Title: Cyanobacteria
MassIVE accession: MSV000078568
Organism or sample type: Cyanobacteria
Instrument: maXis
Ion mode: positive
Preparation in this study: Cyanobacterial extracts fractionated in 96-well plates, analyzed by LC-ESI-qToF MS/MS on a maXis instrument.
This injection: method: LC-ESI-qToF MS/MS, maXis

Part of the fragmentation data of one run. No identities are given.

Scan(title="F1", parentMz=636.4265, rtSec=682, msms=[
    (102.9460, 14),
    (168.9733, 11),
    (226.9480, 36),
    (283.2556, 12),
    (294.9345, 12),
    (301.1651, 12),
    (303.1859, 33),
    (304.0943, 11),
    (305.1747, 12),
    (339.2167, 13),
    (346.7287, 11),
    (362.9245, 31),
    (378.1724, 14),
    (379.1925, 37),
    (380.1840, 16),
    (381.1877, 11),
    (392.1865, 13),
    (396.2090, 20),
    (406.1934, 15),
    (408.1917, 13),
    (430.9220, 20),
    (498.8741, 13),
    (498.9097, 18),
    (510.5308, 14),
    (590.0421, 12),
    (591.8710, 13),
    (599.8875, 16),
    (622.4567, 14),
    (622.9384, 16),
    (629.4674, 11),
    (632.5655, 14),
    (633.4208, 32),
    (634.4103, 12),
    (634.4434, 11),
    (634.5466, 12),
    (636.4218, 100)
])

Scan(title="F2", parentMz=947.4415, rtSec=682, msms=[
    (142.9398, 11),
    (203.0992, 10),
    (226.9493, 15),
    (227.9518, 11),
    (244.1317, 10),
    (246.0636, 9),
    (247.1169, 12),
    (248.9946, 10),
    (345.0186, 14),
    (402.1982, 9),
    (413.2570, 8),
    (430.9136, 9),
    (438.5047, 35),
    (499.1898, 9),
    (555.2224, 12),
    (583.2487, 14),
    (583.2930, 11),
    (606.4277, 10),
    (734.8589, 8),
    (747.4895, 12),
    (753.2742, 8),
    (757.3000, 10),
    (809.3378, 8),
    (809.4437, 18),
    (810.4378, 14),
    (811.4588, 100),
    (812.4648, 24),
    (813.4532, 19),
    (815.6124, 8),
    (879.6550, 9),
    (880.4579, 10),
    (901.4288, 11),
    (944.6671, 9),
    (945.5089, 10),
    (945.6362, 10),
    (947.4362, 35)
])

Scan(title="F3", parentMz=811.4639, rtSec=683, msms=[
    (164.9097, 1),
    (168.9476, 1),
    (182.9747, 1),
    (226.9644, 1),
    (252.8917, 1),
    (270.9834, 3),
    (271.9895, 1),
    (272.9784, 1),
    (273.1782, 1),
    (329.0267, 2),
    (362.9659, 1),
    (498.9011, 1),
    (553.2050, 1),
    (555.2197, 6),
    (556.2276, 3),
    (557.2217, 1),
    (569.2351, 1),
    (583.2507, 10),
    (584.2574, 4),
    (587.4440, 1),
    (664.0723, 1),
    (692.0314, 1),
    (742.4358, 1),
    (743.4462, 1),
    (747.5027, 1),
    (774.5300, 1),
    (802.8624, 1),
    (808.5397, 1),
    (808.6451, 1),
    (809.4441, 13),
    (809.5407, 2),
    (809.6099, 1),
    (809.7100, 1),
    (811.4595, 100)
])

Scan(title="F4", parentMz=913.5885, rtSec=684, msms=[
    (199.0382, 5),
    (235.1081, 6),
    (277.2469, 7),
    (291.1945, 6),
    (345.0151, 5),
    (400.2489, 6),
    (405.1376, 5),
    (469.3014, 5),
    (494.5685, 5),
    (515.3182, 7),
    (589.4528, 6),
    (597.0638, 5),
    (613.4721, 5),
    (631.3266, 18),
    (632.3262, 6),
    (639.3844, 6),
    (644.4220, 8),
    (656.6612, 7),
    (659.3358, 5),
    (685.3780, 6),
    (707.4416, 6),
    (710.3986, 6),
    (710.4888, 7),
    (715.6282, 6),
    (781.0856, 7),
    (847.4592, 6),
    (867.5842, 6),
    (877.2193, 6),
    (909.0706, 7),
    (909.6135, 10),
    (910.3312, 6),
    (910.6300, 6),
    (911.4782, 9),
    (911.5678, 9),
    (911.7910, 5),
    (913.5854, 100)
])

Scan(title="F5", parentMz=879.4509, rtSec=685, msms=[
    (87.9930, 6),
    (135.0033, 5),
    (148.9212, 5),
    (160.1783, 5),
    (282.1038, 5),
    (301.2523, 5),
    (305.2555, 5),
    (341.3692, 6),
    (486.2556, 5),
    (497.3164, 5),
    (551.5515, 5),
    (556.2243, 9),
    (562.2745, 6),
    (582.8429, 5),
    (583.2537, 11),
    (584.2581, 8),
    (615.6888, 5),
    (629.4316, 5),
    (648.4312, 5),
    (675.5141, 5),
    (730.4380, 6),
    (806.6188, 6),
    (809.4409, 13),
    (810.5724, 5),
    (811.4639, 100),
    (812.4626, 40),
    (813.4748, 17),
    (814.4500, 7),
    (815.4290, 5),
    (864.2652, 5),
    (875.5626, 5),
    (875.6839, 6),
    (876.6017, 8),
    (877.4277, 9),
    (877.5219, 6),
    (879.4526, 77)
])

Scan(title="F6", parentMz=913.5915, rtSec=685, msms=[
    (141.0145, 3),
    (185.0513, 4),
    (211.2089, 3),
    (228.9573, 3),
    (393.2921, 3),
    (469.2702, 5),
    (481.1079, 3),
    (503.3086, 3),
    (623.4918, 4),
    (629.4298, 4),
    (631.3268, 14),
    (633.3382, 4),
    (657.3422, 4),
    (659.3572, 9),
    (660.3588, 4),
    (661.3838, 3),
    (685.3801, 9),
    (685.5036, 3),
    (686.3895, 4),
    (687.3837, 4),
    (706.4905, 4),
    (751.5127, 6),
    (752.5266, 4),
    (753.5449, 5),
    (755.0308, 3),
    (845.2897, 4),
    (857.3046, 3),
    (877.5337, 3),
    (909.6182, 4),
    (909.8768, 4),
    (911.4924, 5),
    (911.5764, 4),
    (911.6481, 5),
    (911.7119, 3),
    (911.7532, 4),
    (913.5871, 100)
])

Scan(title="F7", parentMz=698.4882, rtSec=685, msms=[
    (119.0854, 6),
    (137.1137, 7),
    (188.0880, 7),
    (226.9472, 7),
    (262.1641, 9),
    (283.2147, 6),
    (313.3059, 7),
    (321.1686, 7),
    (362.9285, 7),
    (406.1767, 7),
    (420.0437, 9),
    (422.2739, 6),
    (441.2514, 7),
    (441.5148, 7),
    (458.3788, 15),
    (460.4068, 7),
    (461.4152, 7),
    (494.5639, 11),
    (498.9111, 8),
    (542.3352, 8),
    (559.5264, 8),
    (565.0057, 8),
    (615.5111, 11),
    (633.5511, 7),
    (690.6357, 7),
    (694.6254, 7),
    (695.5512, 7),
    (695.9234, 7),
    (696.4631, 13),
    (696.5024, 14),
    (696.6190, 26),
    (696.9161, 7),
    (698.4858, 100)
])

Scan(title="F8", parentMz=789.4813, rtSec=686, msms=[
    (74.0328, 3),
    (199.1443, 3),
    (214.1589, 4),
    (226.9512, 4),
    (230.9925, 3),
    (293.1861, 2),
    (313.2704, 5),
    (323.2166, 3),
    (325.2310, 4),
    (326.2256, 3),
    (341.0649, 3),
    (353.2668, 6),
    (483.2244, 3),
    (546.4882, 3),
    (550.4176, 3),
    (551.2469, 5),
    (563.4648, 17),
    (564.4706, 13),
    (565.4673, 4),
    (572.3878, 3),
    (579.2731, 4),
    (605.4726, 3),
    (620.4472, 5),
    (627.6101, 3),
    (671.5075, 3),
    (723.5090, 3),
    (785.5394, 3),
    (785.5982, 6),
    (785.6751, 3),
    (786.4038, 3),
    (786.5253, 3),
    (786.6442, 3),
    (787.4589, 6),
    (787.5840, 4),
    (787.6924, 3),
    (789.4814, 100)
])

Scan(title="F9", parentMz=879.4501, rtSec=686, msms=[
    (226.9445, 4),
    (237.1400, 5),
    (279.2036, 5),
    (286.2380, 4),
    (291.2061, 4),
    (324.9435, 5),
    (331.0461, 4),
    (470.2958, 4),
    (474.2535, 4),
    (541.3590, 4),
    (553.2042, 5),
    (555.2250, 12),
    (569.4915, 4),
    (583.2527, 15),
    (652.4327, 4),
    (668.1386, 4),
    (767.6527, 4),
    (805.7336, 4),
    (809.1666, 4),
    (809.4535, 6),
    (810.4606, 7),
    (811.4637, 100),
    (812.4636, 46),
    (812.9189, 5),
    (813.0325, 6),
    (813.4620, 17),
    (814.4665, 6),
    (874.7728, 4),
    (877.5292, 6),
    (877.6765, 5),
    (879.4454, 63)
])

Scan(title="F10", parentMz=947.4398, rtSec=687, msms=[
    (200.9559, 6),
    (345.0209, 5),
    (378.9598, 5),
    (385.0177, 5),
    (385.0477, 5),
    (387.2771, 5),
    (438.5112, 6),
    (499.2992, 6),
    (523.1713, 6),
    (555.2054, 7),
    (556.2230, 6),
    (583.2537, 5),
    (584.2579, 6),
    (637.4764, 5),
    (648.3720, 5),
    (709.4897, 5),
    (744.6393, 5),
    (748.5659, 5),
    (797.0567, 5),
    (809.4673, 5),
    (811.4633, 100),
    (811.5831, 5),
    (812.3970, 5),
    (812.4651, 24),
    (813.4666, 11),
    (814.4679, 6),
    (851.4193, 5),
    (879.4585, 13),
    (880.4587, 11),
    (881.4965, 7),
    (901.4331, 6),
    (902.4499, 5),
    (906.6220, 5),
    (944.5957, 5),
    (945.7052, 6),
    (947.4326, 31)
])

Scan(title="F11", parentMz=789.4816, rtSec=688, msms=[
    (142.9425, 3),
    (177.1715, 2),
    (226.9524, 3),
    (230.9933, 2),
    (244.1665, 2),
    (249.0071, 3),
    (263.1317, 2),
    (285.2428, 3),
    (313.2686, 3),
    (325.2359, 7),
    (326.2391, 2),
    (341.0537, 2),
    (353.2667, 5),
    (354.2188, 2),
    (436.2900, 3),
    (447.3091, 2),
    (447.9028, 2),
    (538.2639, 2),
    (544.8920, 2),
    (551.2476, 2),
    (563.4617, 32),
    (564.4727, 10),
    (565.4752, 3),
    (579.2733, 2),
    (581.4069, 2),
    (655.1485, 2),
    (693.5414, 2),
    (718.4862, 2),
    (721.4855, 4),
    (724.5809, 2),
    (785.6089, 2),
    (786.6763, 4),
    (787.3686, 2),
    (787.4554, 5),
    (787.5944, 3),
    (789.4802, 100)
])

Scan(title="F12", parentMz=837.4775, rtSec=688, msms=[
    (115.0349, 11),
    (141.1232, 9),
    (158.9664, 10),
    (161.1015, 13),
    (226.9496, 44),
    (249.0078, 10),
    (362.9262, 15),
    (362.9969, 9),
    (430.9123, 11),
    (467.5447, 9),
    (469.4058, 11),
    (497.3029, 10),
    (498.9109, 9),
    (512.3505, 9),
    (531.5340, 11),
    (546.2867, 10),
    (555.3065, 12),
    (578.7943, 12),
    (580.4043, 9),
    (581.2353, 26),
    (582.2278, 11),
    (583.2524, 32),
    (584.2538, 11),
    (610.2804, 9),
    (613.4878, 12),
    (702.8738, 14),
    (705.2847, 10),
    (721.2203, 9),
    (768.5828, 9),
    (773.5735, 9),
    (789.4587, 14),
    (833.2443, 9),
    (834.4915, 9),
    (835.4717, 33),
    (835.5942, 12),
    (837.4758, 100)
])

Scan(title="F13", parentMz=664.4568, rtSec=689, msms=[
    (200.1240, 5),
    (226.9513, 9),
    (308.3017, 7),
    (324.1897, 4),
    (362.9272, 5),
    (373.2885, 4),
    (378.3275, 5),
    (379.1852, 7),
    (383.3458, 4),
    (405.1344, 5),
    (409.2050, 8),
    (438.2218, 24),
    (439.2232, 7),
    (440.2151, 4),
    (498.9051, 5),
    (510.5673, 7),
    (533.5734, 4),
    (561.5007, 4),
    (563.9796, 5),
    (595.5244, 4),
    (607.4297, 4),
    (613.5276, 5),
    (628.4265, 4),
    (632.3542, 5),
    (648.4717, 4),
    (660.3857, 5),
    (660.6524, 8),
    (661.1943, 4),
    (661.4034, 7),
    (661.4589, 6),
    (661.6274, 7),
    (661.6759, 7),
    (662.3706, 5),
    (662.4443, 18),
    (662.7539, 7),
    (664.4567, 100)
])

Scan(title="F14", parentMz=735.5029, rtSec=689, msms=[
    (148.9195, 10),
    (227.1958, 10),
    (237.2283, 9),
    (239.1450, 11),
    (282.3144, 11),
    (318.2752, 10),
    (362.9365, 10),
    (364.2454, 10),
    (379.3231, 9),
    (381.2094, 10),
    (411.2183, 10),
    (438.2421, 10),
    (459.3098, 10),
    (473.9879, 11),
    (481.2704, 14),
    (481.3437, 10),
    (494.5601, 11),
    (495.2827, 10),
    (585.4453, 11),
    (637.3993, 10),
    (646.5168, 12),
    (647.5225, 11),
    (658.5317, 10),
    (659.5934, 12),
    (664.4490, 12),
    (664.5084, 12),
    (665.4723, 12),
    (698.9984, 12),
    (699.4901, 9),
    (731.5382, 12),
    (732.4435, 21),
    (732.5212, 18),
    (732.5798, 21),
    (733.4844, 20),
    (733.5592, 18),
    (735.4998, 100)
])

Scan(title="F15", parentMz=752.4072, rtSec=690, msms=[
    (99.1173, 9),
    (150.0242, 8),
    (164.9235, 6),
    (176.0790, 8),
    (327.2897, 6),
    (480.5244, 7),
    (493.2457, 7),
    (549.1981, 6),
    (613.3748, 11),
    (614.4153, 7),
    (619.4627, 6),
    (620.4885, 7),
    (622.2051, 7),
    (653.3312, 13),
    (664.4481, 7),
    (667.5351, 7),
    (670.4540, 9),
    (671.3716, 9),
    (673.1469, 6),
    (679.8403, 12),
    (691.6036, 9),
    (693.3862, 7),
    (694.3675, 10),
    (702.8713, 7),
    (709.2991, 12),
    (709.3797, 100),
    (709.5309, 7),
    (710.3815, 67),
    (710.4731, 7),
    (711.3817, 60),
    (712.3864, 18),
    (713.3813, 10),
    (748.6293, 6),
    (749.5079, 43),
    (749.6549, 7),
    (750.4974, 11)
])

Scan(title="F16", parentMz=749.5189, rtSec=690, msms=[
    (97.0300, 7),
    (179.0734, 8),
    (236.1474, 8),
    (243.9396, 6),
    (358.1518, 6),
    (377.2598, 13),
    (436.1903, 6),
    (460.4007, 13),
    (461.4090, 8),
    (462.4087, 6),
    (487.3622, 7),
    (494.5627, 9),
    (495.5582, 6),
    (499.2267, 6),
    (500.3994, 7),
    (503.0764, 7),
    (535.5338, 6),
    (653.3246, 6),
    (659.4911, 10),
    (659.5390, 7),
    (661.5372, 10),
    (694.3513, 12),
    (708.1208, 7),
    (709.3815, 100),
    (710.3851, 62),
    (711.3876, 61),
    (712.3816, 31),
    (746.5853, 12),
    (746.6216, 15),
    (746.8538, 17),
    (747.4261, 6),
    (747.5009, 10),
    (747.6346, 8),
    (747.8409, 9),
    (748.0140, 6),
    (749.5076, 52)
])

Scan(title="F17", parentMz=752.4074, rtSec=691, msms=[
    (228.1935, 9),
    (260.0742, 10),
    (320.2177, 9),
    (329.1439, 8),
    (385.2390, 8),
    (388.1941, 9),
    (401.1870, 8),
    (407.2212, 8),
    (430.9178, 9),
    (432.3465, 8),
    (447.9292, 8),
    (456.1768, 8),
    (467.2275, 9),
    (473.3739, 8),
    (484.9979, 8),
    (566.6925, 9),
    (619.5731, 8),
    (620.4305, 18),
    (658.3789, 9),
    (663.8342, 8),
    (688.4160, 9),
    (688.4630, 8),
    (693.3583, 15),
    (694.3530, 16),
    (709.3845, 100),
    (710.3846, 62),
    (711.3792, 77),
    (712.3835, 34),
    (713.3848, 11),
    (730.5903, 8),
    (748.5146, 10),
    (748.8639, 12),
    (749.5155, 9),
    (750.3997, 11),
    (750.5192, 15),
    (750.6831, 9)
])

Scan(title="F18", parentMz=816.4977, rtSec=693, msms=[
    (169.0490, 5),
    (231.0160, 5),
    (271.9837, 5),
    (273.1820, 9),
    (281.2355, 5),
    (291.1880, 4),
    (301.2091, 9),
    (329.0240, 7),
    (338.2582, 5),
    (393.2845, 5),
    (482.9611, 5),
    (485.4181, 5),
    (524.2955, 5),
    (555.2200, 10),
    (556.2236, 26),
    (557.2247, 9),
    (583.2590, 13),
    (584.2634, 15),
    (585.2561, 14),
    (586.2502, 5),
    (587.4750, 5),
    (588.5175, 5),
    (589.4850, 7),
    (590.4853, 5),
    (614.4702, 5),
    (632.4449, 5),
    (752.1848, 5),
    (812.4633, 100),
    (812.6321, 5),
    (813.4651, 97),
    (813.5547, 9),
    (813.6537, 5),
    (814.4695, 23),
    (814.5516, 6),
    (814.6652, 11),
    (816.5001, 10)
])

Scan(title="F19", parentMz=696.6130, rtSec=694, msms=[
    (97.0261, 26),
    (144.0799, 22),
    (144.1003, 21),
    (162.1112, 27),
    (226.9500, 24),
    (311.2475, 23),
    (360.2907, 38),
    (362.2504, 20),
    (383.1628, 25),
    (413.8906, 27),
    (427.3073, 18),
    (441.2446, 18),
    (441.2974, 19),
    (441.8914, 28),
    (457.2988, 25),
    (458.3851, 35),
    (460.3976, 93),
    (461.3867, 19),
    (470.2961, 18),
    (474.3781, 32),
    (475.3751, 18),
    (553.3105, 21),
    (563.3796, 27),
    (574.5074, 31),
    (582.4827, 18),
    (606.5163, 27),
    (607.5331, 17),
    (619.5471, 19),
    (690.6201, 22),
    (690.9287, 19),
    (693.4111, 16),
    (693.4810, 22),
    (694.4612, 31),
    (694.5639, 17),
    (694.9337, 19),
    (696.6037, 100)
])

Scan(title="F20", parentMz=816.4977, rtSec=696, msms=[
    (123.1174, 5),
    (201.9581, 6),
    (207.1531, 6),
    (227.0966, 7),
    (228.9751, 5),
    (231.0029, 5),
    (234.0567, 6),
    (249.0059, 6),
    (270.9818, 9),
    (273.1823, 13),
    (303.2208, 6),
    (329.0174, 6),
    (351.2522, 6),
    (501.1982, 5),
    (535.2385, 5),
    (544.9009, 5),
    (555.2200, 19),
    (556.2217, 21),
    (557.2216, 14),
    (583.2487, 13),
    (584.2556, 10),
    (585.2504, 5),
    (589.4727, 15),
    (631.4831, 6),
    (680.4263, 5),
    (750.4955, 8),
    (753.5669, 5),
    (811.4766, 5),
    (812.4648, 100),
    (813.4615, 73),
    (813.5769, 7),
    (813.6597, 10),
    (813.7977, 8),
    (814.4631, 34),
    (814.6484, 6),
    (816.4872, 19)
])

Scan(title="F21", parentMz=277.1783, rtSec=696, msms=[
    (144.1035, 5),
    (149.0285, 7),
    (205.1183, 4),
    (211.1337, 5),
    (221.1521, 4),
    (235.1387, 4),
    (238.0502, 4),
    (254.0579, 4),
    (256.0509, 4),
    (263.1507, 4),
    (263.2508, 5),
    (275.1269, 5),
    (275.1584, 6),
    (277.1772, 100)
])

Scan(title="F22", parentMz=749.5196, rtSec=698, msms=[
    (226.9506, 2),
    (294.9461, 2),
    (311.2570, 3),
    (341.3062, 2),
    (349.1869, 3),
    (406.9586, 2),
    (460.3938, 3),
    (467.3117, 2),
    (494.5633, 2),
    (495.2893, 18),
    (496.2777, 5),
    (496.3094, 3),
    (497.3138, 3),
    (513.6888, 2),
    (523.3246, 5),
    (530.3363, 2),
    (551.4898, 2),
    (634.2567, 2),
    (682.5197, 2),
    (693.3342, 3),
    (709.3792, 37),
    (710.3776, 19),
    (711.3786, 12),
    (712.3775, 5),
    (725.4964, 2),
    (736.5766, 2),
    (745.8301, 3),
    (746.6027, 5),
    (746.6364, 9),
    (746.8426, 6),
    (747.4219, 2),
    (747.4855, 2),
    (747.5994, 4),
    (747.6461, 7),
    (747.8453, 5),
    (749.5151, 100)
])

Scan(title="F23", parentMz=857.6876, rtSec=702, msms=[
    (158.9647, 7),
    (164.9246, 7),
    (267.0866, 10),
    (305.0761, 9),
    (308.2303, 7),
    (362.9266, 10),
    (374.1944, 6),
    (397.2589, 6),
    (426.3552, 6),
    (447.2721, 7),
    (449.2922, 7),
    (497.3231, 7),
    (501.3535, 18),
    (506.3698, 10),
    (566.8834, 7),
    (589.4761, 8),
    (597.2770, 8),
    (630.9166, 7),
    (634.8736, 13),
    (688.4855, 7),
    (723.4957, 21),
    (725.8387, 7),
    (741.5283, 9),
    (755.5816, 53),
    (756.5831, 22),
    (757.5984, 9),
    (807.0522, 6),
    (835.8415, 9),
    (837.4822, 6),
    (839.6624, 7),
    (854.6505, 14),
    (855.4363, 7),
    (855.5478, 9),
    (855.6732, 12),
    (855.7212, 12),
    (857.6895, 100)
])

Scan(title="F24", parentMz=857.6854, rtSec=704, msms=[
    (226.9506, 10),
    (251.1200, 7),
    (282.1108, 6),
    (292.2017, 6),
    (309.1385, 6),
    (352.1771, 6),
    (355.2803, 6),
    (362.9276, 8),
    (430.9144, 11),
    (499.3290, 8),
    (550.5124, 6),
    (555.4105, 6),
    (588.3729, 5),
    (606.2930, 6),
    (642.4249, 5),
    (652.4300, 5),
    (692.4474, 6),
    (723.5031, 11),
    (755.5769, 28),
    (756.5886, 13),
    (757.5734, 6),
    (757.6116, 7),
    (757.7064, 6),
    (811.4479, 10),
    (812.4790, 6),
    (814.5360, 6),
    (839.6639, 8),
    (840.6707, 7),
    (853.5021, 6),
    (853.6619, 6),
    (854.5070, 8),
    (854.5528, 11),
    (854.6895, 8),
    (855.4830, 8),
    (855.6936, 8),
    (857.6828, 100)
])

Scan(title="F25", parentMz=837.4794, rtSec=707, msms=[
    (226.9503, 6),
    (232.1514, 1),
    (270.9921, 2),
    (294.9429, 1),
    (299.2044, 2),
    (333.2379, 1),
    (359.1994, 1),
    (362.9279, 2),
    (410.2660, 1),
    (419.2686, 1),
    (430.9066, 4),
    (477.4474, 1),
    (490.4203, 1),
    (555.2219, 4),
    (566.8873, 3),
    (567.8755, 2),
    (581.2345, 7),
    (582.2382, 2),
    (583.2495, 14),
    (584.2491, 3),
    (585.2416, 3),
    (585.4861, 2),
    (586.4588, 2),
    (609.2639, 2),
    (610.2733, 2),
    (634.8810, 2),
    (637.4002, 2),
    (702.8677, 5),
    (763.3658, 2),
    (763.6573, 1),
    (770.8428, 2),
    (773.3716, 1),
    (833.6118, 2),
    (835.4696, 2),
    (835.6347, 2),
    (837.4746, 100)
])

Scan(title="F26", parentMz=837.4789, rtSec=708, msms=[
    (158.9662, 2),
    (194.9737, 1),
    (226.9506, 5),
    (227.9551, 2),
    (230.9973, 3),
    (294.9529, 1),
    (301.2138, 2),
    (329.0291, 3),
    (362.9244, 3),
    (385.2336, 1),
    (430.9085, 3),
    (481.2861, 1),
    (498.9007, 3),
    (555.2150, 4),
    (556.2111, 1),
    (566.8903, 3),
    (581.2325, 11),
    (581.3245, 1),
    (583.2518, 14),
    (584.2533, 5),
    (584.4382, 3),
    (585.2546, 3),
    (585.4562, 1),
    (609.2621, 3),
    (610.2734, 2),
    (615.4996, 2),
    (634.8807, 1),
    (637.4135, 2),
    (688.9513, 1),
    (702.4376, 1),
    (702.8609, 4),
    (748.4756, 1),
    (770.4261, 1),
    (833.6505, 2),
    (835.2035, 2),
    (837.4756, 100)
])

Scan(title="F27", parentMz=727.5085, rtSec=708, msms=[
    (190.1185, 15),
    (226.9546, 10),
    (241.2144, 13),
    (249.1394, 12),
    (272.2129, 11),
    (308.2843, 9),
    (371.2449, 13),
    (443.6831, 10),
    (470.3975, 10),
    (483.2924, 11),
    (505.6547, 11),
    (515.4269, 9),
    (529.5110, 11),
    (546.5299, 14),
    (547.5194, 9),
    (571.5096, 13),
    (594.3972, 10),
    (627.5427, 9),
    (639.6163, 10),
    (645.5148, 11),
    (657.5595, 9),
    (662.4386, 11),
    (663.4727, 9),
    (685.4387, 22),
    (686.4255, 18),
    (692.4821, 12),
    (723.4888, 46),
    (723.6146, 15),
    (723.9372, 12),
    (724.4407, 11),
    (724.4955, 31),
    (724.5942, 30),
    (725.0384, 9),
    (725.5070, 21),
    (725.5952, 21),
    (727.5057, 100)
])

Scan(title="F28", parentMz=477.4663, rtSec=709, msms=[
    (158.9687, 44),
    (223.0475, 28),
    (228.2317, 46),
    (256.2648, 34),
    (263.1349, 26),
    (270.9730, 27),
    (284.2922, 46),
    (356.0150, 29),
    (406.9546, 28),
    (466.9332, 30),
    (474.2834, 42),
    (474.7978, 36),
    (475.3225, 100),
    (475.4139, 26),
    (475.4920, 26)
])

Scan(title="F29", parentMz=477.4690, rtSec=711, msms=[
    (228.2279, 56),
    (256.2646, 100),
    (270.2780, 33),
    (284.2971, 33),
    (298.3044, 29),
    (310.3065, 28),
    (357.9919, 28),
    (401.2519, 35),
    (474.3541, 29),
    (474.8397, 30),
    (475.3170, 51),
    (475.4037, 34)
])

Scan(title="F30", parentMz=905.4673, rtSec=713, msms=[
    (138.0755, 7),
    (158.9614, 7),
    (226.9502, 18),
    (246.1766, 8),
    (292.9706, 7),
    (294.9477, 8),
    (362.9204, 11),
    (364.0822, 7),
    (365.1121, 8),
    (372.2047, 7),
    (424.4565, 7),
    (430.9217, 11),
    (520.2466, 6),
    (533.5779, 7),
    (578.2150, 6),
    (581.2333, 12),
    (583.2554, 18),
    (584.2650, 10),
    (591.2663, 10),
    (626.5168, 7),
    (629.4845, 6),
    (634.4690, 7),
    (637.4019, 7),
    (648.0205, 7),
    (651.4450, 7),
    (654.9345, 7),
    (707.5540, 7),
    (828.3851, 7),
    (836.4705, 9),
    (837.4758, 100),
    (838.4838, 36),
    (839.4876, 67),
    (840.4929, 16),
    (903.5919, 14),
    (903.7001, 7),
    (905.4656, 46)
])
